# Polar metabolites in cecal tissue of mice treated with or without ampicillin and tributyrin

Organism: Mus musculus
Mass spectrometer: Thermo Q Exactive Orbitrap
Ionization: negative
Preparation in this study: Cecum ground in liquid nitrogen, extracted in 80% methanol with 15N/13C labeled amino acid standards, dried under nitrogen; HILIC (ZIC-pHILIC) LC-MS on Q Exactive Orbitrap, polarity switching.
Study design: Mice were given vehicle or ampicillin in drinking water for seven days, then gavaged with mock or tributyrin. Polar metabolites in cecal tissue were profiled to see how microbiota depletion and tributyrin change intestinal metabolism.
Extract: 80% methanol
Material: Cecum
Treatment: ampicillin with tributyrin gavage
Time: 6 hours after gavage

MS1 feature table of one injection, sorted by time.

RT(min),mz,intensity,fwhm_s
7.55,117.997,5.3e4,19
7.55,148.062,4.3e4,19
7.55,137.046,4.1e4,13
7.56,468.239,4.6e4,32
7.58,59.014,3.3e5,24
7.58,60.978,1.5e5,7
7.58,114.936,1.2e5,36
7.59,738.208,1.7e5,15
7.59,482.255,9.7e4,39
7.59,468.104,4.5e4,51
7.61,102.056,3.2e5,352
7.61,61.008,1.2e5,7
7.61,260.094,3.8e4,21
7.64,91.030,2.0e5,13
7.64,125.036,1.9e5,75
7.64,122.036,1.4e5,34
7.64,131.036,1.2e5,15
7.64,172.063,6.2e4,11
7.64,177.078,6.1e4,7
7.64,116.025,4.8e4,30
7.64,84.020,4.3e4,9
7.64,190.073,4.1e4,9
7.64,162.078,4.0e4,7
7.64,164.047,4.0e4,17
7.64,213.089,4.0e4,11
7.64,189.078,3.7e4,28
7.64,133.060,3.7e4,11
7.64,166.062,3.7e4,19
7.65,469.101,1.8e5,53
7.65,463.192,1.7e5,17
7.65,652.229,4.1e4,13
7.67,79.957,1.7e5,15
7.67,97.030,3.9e4,118
7.68,479.166,7.5e4,17
7.68,456.239,3.8e4,30
7.70,61.008,1.3e5,7
7.73,115.040,2.5e5,29
7.73,283.061,7.2e4,17
7.73,294.993,7.1e4,24
7.74,596.277,6.5e4,36
7.77,60.978,1.5e5,6
7.77,61.997,8.4e4,428
7.80,61.009,1.3e5,6
7.80,129.056,7.9e4,168
7.80,181.072,7.0e4,17
7.80,135.066,4.7e4,15
7.80,573.274,3.9e4,40
7.83,142.051,9.4e4,21
7.83,164.058,6.4e4,11
7.83,115.076,5.6e4,90
7.83,56.996,5.3e4,40
7.83,174.077,5.2e4,27
7.83,299.047,4.4e4,12
7.83,119.035,3.9e4,47
7.86,84.951,2.2e5,10
7.86,72.995,1.8e5,10
7.86,61.008,1.3e5,8
7.86,91.030,1.3e5,8
7.86,159.030,5.0e4,27
7.86,138.020,4.0e4,95
7.87,464.171,2.6e5,13
7.89,67.030,3.9e4,33
7.93,355.045,8.7e4,15
7.93,60.977,7.2e4,12
7.96,112.017,4.9e4,6
7.96,203.056,4.0e4,29
7.99,170.021,2.6e5,96
7.99,114.936,7.8e4,6
7.99,329.021,5.7e4,17
7.99,296.617,5.3e4,29
7.99,84.028,4.3e4,19
7.99,146.072,4.1e4,19
7.99,265.044,3.8e4,17
8.02,145.052,3.4e5,12
8.02,84.951,3.0e5,15
8.02,91.030,2.2e5,8
8.02,72.995,1.9e5,13
8.02,306.058,1.8e5,23
8.02,133.052,1.5e5,12
8.02,131.036,1.2e5,12
8.02,186.078,1.1e5,10
8.02,200.056,8.9e4,19
8.02,134.072,7.5e4,12
8.02,173.083,7.4e4,12
8.02,93.009,6.2e4,12
8.02,96.057,6.1e4,13
8.02,88.988,5.7e4,33
8.02,198.078,5.3e4,10
8.02,144.057,5.1e4,12
8.02,108.040,4.6e4,15
8.02,162.067,4.3e4,12
8.02,189.078,4.3e4,8
8.02,94.005,4.3e4,12
8.02,213.089,3.6e4,12
8.03,494.122,2.3e5,13
8.03,481.194,1.8e5,21
8.03,442.079,8.9e4,23
8.03,567.278,8.2e4,19
8.03,525.088,5.5e4,13
8.03,535.183,4.8e4,15
8.05,251.078,3.2e5,17
8.05,112.023,2.9e5,27
8.05,279.039,2.7e5,19
8.05,327.024,1.6e5,21
8.05,59.025,1.1e5,19
8.05,171.068,1.1e5,12
8.05,110.025,7.8e4,29
8.05,135.971,6.8e4,73
8.05,103.015,6.0e4,19
8.05,112.017,5.7e4,12
8.05,128.072,5.3e4,306
8.05,200.002,4.5e4,10
8.06,443.075,3.5e5,23
8.06,454.151,1.4e5,17
8.06,509.114,6.8e4,15
8.06,461.190,3.8e4,21
8.09,220.028,1.6e5,21
8.09,66.010,1.4e5,15
8.09,61.008,1.4e5,8
8.09,281.036,8.2e4,17
8.09,311.050,8.2e4,17
8.09,69.009,8.1e4,13
8.09,93.009,5.5e4,6
8.09,104.026,4.1e4,19
8.09,244.059,4.0e4,19
8.09,443.156,8.1e4,17
8.12,581.184,1.8e5,15
8.12,589.170,5.1e4,15
8.15,337.114,3.5e5,21
8.15,61.009,1.3e5,6
8.15,72.996,1.3e5,8
8.15,60.931,5.9e4,36
8.15,61.054,3.6e4,23
8.18,213.976,2.4e5,25
8.18,162.023,1.5e5,27
8.18,245.078,6.7e4,17
8.18,88.012,4.8e4,29
8.19,676.338,2.5e5,50
8.21,60.977,1.6e5,61
8.21,163.018,1.1e5,25
8.21,104.026,3.6e4,10
8.25,98.025,1.1e5,422
8.25,93.009,5.2e4,12
8.25,214.478,5.0e4,21
8.25,116.025,3.7e4,13
8.25,379.101,3.6e4,12
8.28,61.008,1.4e5,8
8.28,131.037,1.1e5,10
8.28,149.047,8.0e4,8
8.28,185.012,6.3e4,21
8.28,213.089,4.6e4,13
8.28,123.020,4.5e4,19
8.28,172.063,4.5e4,10
8.28,84.020,4.5e4,25
8.28,100.041,4.3e4,23
8.28,200.094,4.1e4,12
8.28,190.073,4.1e4,8
8.28,152.047,3.9e4,42
8.28,184.062,3.8e4,12
8.31,204.066,2.1e5,21
8.31,121.030,1.2e5,189
8.31,217.119,1.1e5,23
8.34,293.052,1.2e5,15
8.34,136.028,1.0e5,17
8.34,203.019,6.5e4,19
8.34,309.025,5.3e4,15
8.34,143.071,5.0e4,42
8.34,346.119,4.5e4,17
8.35,778.375,6.2e4,25
8.37,71.014,3.3e5,126
8.37,72.995,1.6e5,6
8.37,157.013,6.4e4,23
8.37,164.002,3.8e4,21
8.38,447.094,1.3e5,17
8.41,61.008,1.3e5,8
8.41,114.936,8.1e4,15
8.41,93.010,7.3e4,8
8.41,296.110,6.5e4,13
8.44,239.077,3.1e5,17
8.44,193.072,2.0e5,17
8.44,294.993,1.2e5,33
8.44,131.036,7.8e4,10
8.44,194.049,5.0e4,19
8.44,97.030,4.6e4,40
8.44,215.104,4.5e4,17
8.44,592.226,2.1e5,17
8.44,637.142,1.2e5,25
8.47,72.995,1.7e5,10
8.47,295.609,1.3e5,17
8.47,60.978,8.5e4,10
8.47,115.015,4.9e4,15
8.47,166.081,3.6e4,61
8.50,296.100,7.8e4,19
8.50,371.098,5.9e4,15
8.50,201.088,5.1e4,25
8.57,114.936,7.2e4,10
8.57,190.051,6.7e4,17
8.57,208.061,3.8e4,15
8.57,669.306,5.1e4,40
8.60,154.087,6.6e4,107
